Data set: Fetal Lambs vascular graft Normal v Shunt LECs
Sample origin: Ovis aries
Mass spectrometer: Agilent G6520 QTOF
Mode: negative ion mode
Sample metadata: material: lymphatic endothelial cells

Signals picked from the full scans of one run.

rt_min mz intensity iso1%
29.34 280.983 1.3e3 -
29.36 252.901 1.3e3 -
29.37 244.965 3.1e3 -
29.39 276.946 1.4e3 -
29.41 304.989 1.4e3 -
29.41 302.991 1.4e3 -
29.44 304.986 1.2e3 -
29.46 247.057 1.6e3 -
29.54 252.903 1.5e3 -
29.54 284.267 1.4e3 -
29.56 115.076 1.4e3 -
29.59 193.018 1.6e3 -
29.61 196.879 1.3e3 -
29.67 305.217 1.3e3 -
29.72 235.018 2.5e3 -
29.72 194.937 2.0e3 -
29.76 263.038 3.4e3 -
29.84 196.878 1.5e3 -
29.84 235.183 1.3e3 -
29.84 958.973 1.3e3 -
29.86 254.900 2.1e3 -
29.86 192.993 1.9e3 -
29.86 410.855 1.5e3 -
29.86 256.899 1.3e3 -
29.97 235.002 2.6e3 -
29.99 263.035 3.7e3 -
30.01 192.885 1.5e3 -
30.12 284.267 1.5e3 -
30.17 235.016 2.4e3 -
30.19 233.045 2.5e3 -
30.19 216.924 1.5e3 -
30.31 235.002 2.7e3 -
30.49 196.877 1.5e3 -
30.54 235.183 1.3e3 -
30.57 194.879 2.0e3 -
30.61 256.236 2.1e3 -
30.61 192.993 1.9e3 -
30.62 325.184 1.9e3 -
30.62 194.883 1.7e3 -
30.64 156.951 1.4e3 -
30.64 305.218 1.3e3 -
30.67 227.201 2.1e3 -
30.69 256.899 1.4e3 -
30.69 412.839 1.2e3 -
30.72 235.034 2.4e3 -
30.72 436.861 1.3e3 -
30.72 278.944 1.3e3 -
30.84 265.145 2.3e3 -
30.89 121.035 1.5e3 -
30.89 438.853 1.4e3 -
30.92 193.030 1.8e3 -
30.92 194.939 1.6e3 -
30.92 305.216 1.4e3 -
30.99 278.944 1.5e3 -
31.06 235.180 1.4e3 -
31.06 218.925 1.3e3 -
31.06 156.952 1.3e3 -
31.07 194.881 1.7e3 -
31.07 194.936 1.5e3 -
31.19 282.253 1.8e3 -
31.22 194.881 2.0e3 -
31.22 325.188 1.7e3 -
31.22 216.924 1.6e3 -
31.24 192.883 1.7e3 -
31.26 291.199 1.4e3 -
31.29 252.902 1.5e3 -
31.36 252.905 1.3e3 -
31.37 265.148 2.6e3 -
31.39 1016.987 1.7e3 -
31.41 438.854 1.5e3 -
31.47 276.948 1.4e3 -
31.51 706.994 1.5e3 -
31.52 235.002 2.6e3 -
31.57 291.200 1.4e3 -
31.59 410.853 1.6e3 -
31.61 196.877 1.6e3 -
31.69 227.200 1.7e3 -
31.71 969.004 1.2e3 -
31.72 406.864 1.4e3 -
31.74 235.018 2.4e3 -
31.76 256.236 2.2e3 -
31.76 276.947 1.7e3 -
31.79 256.899 1.4e3 -
31.81 192.994 2.0e3 -
31.82 305.217 1.4e3 -
31.82 121.035 1.3e3 -
31.86 325.182 1.6e3 -
31.87 436.857 1.4e3 -
31.91 302.988 2.6e3 -
31.94 193.033 1.7e3 -
31.97 325.185 1.9e3 17
32.02 256.238 1.8e3 -
32.07 265.147 2.1e3 -
32.11 235.014 2.8e3 -
32.12 254.901 1.9e3 -
32.12 235.181 1.3e3 -
32.14 192.881 1.7e3 -
32.16 247.059 1.7e3 -
32.16 241.217 1.5e3 -
32.17 194.938 1.6e3 -
32.19 136.872 1.3e3 -
32.22 605.997 1.7e3 -
32.22 232.924 1.6e3 -
32.32 282.252 1.8e3 -
32.34 193.035 1.6e3 -
32.37 247.058 1.7e3 -
32.37 284.268 1.3e3 -
32.44 196.876 1.3e3 -
32.46 192.883 1.8e3 -
32.47 302.989 2.0e3 -
32.47 228.934 1.2e3 -
32.49 291.198 1.6e3 -
32.51 135.971 1.4e3 -
32.52 227.201 2.1e3 -
32.56 192.886 1.4e3 -
32.59 194.879 2.1e3 -
32.61 304.989 1.5e3 -
32.61 278.944 1.3e3 -
32.64 254.901 1.7e3 -
32.71 304.984 1.4e3 -
32.74 247.062 1.5e3 -
32.77 284.267 1.5e3 -
32.79 192.993 1.7e3 -
32.79 304.990 1.3e3 -
32.81 305.213 1.5e3 -
32.82 121.034 1.2e3 -
32.89 438.855 1.4e3 -
32.89 201.114 1.2e3 -
32.91 994.030 1.2e3 31
32.92 121.037 1.4e3 -
32.92 278.942 1.3e3 -
32.96 256.236 2.2e3 -
32.97 278.945 1.3e3 -
32.99 304.987 1.4e3 -
33.04 436.861 1.3e3 -
33.06 252.900 1.4e3 -
33.11 235.014 3.4e3 -
33.11 243.968 1.4e3 -
33.11 881.025 1.4e3 -
33.16 216.924 1.4e3 -
33.17 194.937 1.3e3 -
33.21 282.251 1.8e3 -
33.26 228.933 1.3e3 -
33.29 196.877 1.5e3 -
33.31 235.010 3.5e3 -
33.32 255.027 1.3e3 -
33.34 304.986 1.5e3 -
33.36 311.169 1.9e3 -
33.41 235.002 2.9e3 -
33.41 252.903 1.6e3 -
33.42 256.899 1.4e3 -
33.42 291.200 1.3e3 -
33.44 304.988 1.3e3 -
33.46 247.059 1.6e3 -
33.52 294.903 1.4e3 -
33.54 201.113 1.3e3 -
33.56 194.937 1.5e3 -
33.61 305.217 1.6e3 -
33.66 194.879 1.8e3 -
33.67 265.148 1.7e3 -
33.72 305.221 1.5e3 -
33.76 412.836 1.2e3 -
33.77 256.901 1.3e3 -
33.79 410.854 1.6e3 -
33.84 319.230 1.3e3 -
33.86 254.900 1.9e3 -
33.91 192.993 2.0e3 -
33.91 193.032 1.7e3 -
33.91 276.948 1.4e3 -
33.91 136.937 1.3e3 -
33.94 202.987 1.3e3 -
33.94 232.925 1.3e3 -
33.96 436.857 1.4e3 -
33.96 291.198 1.3e3 -
34.01 294.900 1.4e3 -
34.11 232.924 1.3e3 -
34.21 192.993 2.1e3 -
34.22 204.911 2.1e3 -
34.26 254.900 2.0e3 -
34.26 241.216 1.3e3 -
34.29 436.864 1.2e3 -
34.37 194.937 1.3e3 -
34.41 412.841 1.3e3 -
34.44 193.032 1.8e3 -
34.49 216.924 1.4e3 -
34.49 194.940 1.2e3 -
34.51 232.923 1.3e3 -
34.52 284.267 1.7e3 -
34.54 436.858 1.3e3 -
34.59 311.168 1.7e3 -
34.72 302.992 1.5e3 -
34.74 256.899 1.4e3 -
34.76 276.946 1.4e3 -
34.79 304.991 1.5e3 -
34.87 193.032 1.7e3 -
